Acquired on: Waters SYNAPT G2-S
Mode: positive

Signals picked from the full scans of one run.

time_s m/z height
838 155.960 1.8e2
838 132.902 1.6e2
841 188.937 8.5e2
841 367.825 8.1e2
841 192.931 6.8e2
841 275.886 6.7e2
841 210.937 4.7e2
841 310.934 4.6e2
841 252.896 4.1e2
841 189.944 3.9e2
841 297.873 3.7e2
841 168.917 3.7e2
841 182.931 3.5e2
841 193.950 3.1e2
841 464.741 2.3e2
841 157.897 2.3e2
841 174.937 2.2e2
841 116.928 1.7e2
846 262.856 8.3e2
846 201.954 6.6e2
846 361.817 3.0e2
846 177.966 2.8e2
846 178.909 2.5e2
846 169.934 2.5e2
846 129.981 2.4e2
846 241.881 1.8e2
846 176.933 1.7e2
846 144.035 1.7e2
846 285.920 1.6e2
849 385.836 4.6e2
849 271.907 3.0e2
849 305.863 2.7e2
849 187.403 2.6e2
849 207.941 2.6e2
849 194.938 2.5e2
849 184.943 1.8e2
849 172.922 1.4e2
852 408.849 3.6e2
852 138.985 2.9e2
852 244.914 2.1e2
852 198.939 1.9e2
857 252.899 4.3e2
857 219.925 4.3e2
857 168.926 2.8e2
857 110.960 2.8e2
857 217.858 2.7e2
857 402.804 2.5e2
857 247.900 1.9e2
861 325.854 3.3e2
861 242.889 2.3e2
865 223.958 1.3e2
869 411.756 3.3e2
869 232.985 1.9e2
877 229.154 2.2e2
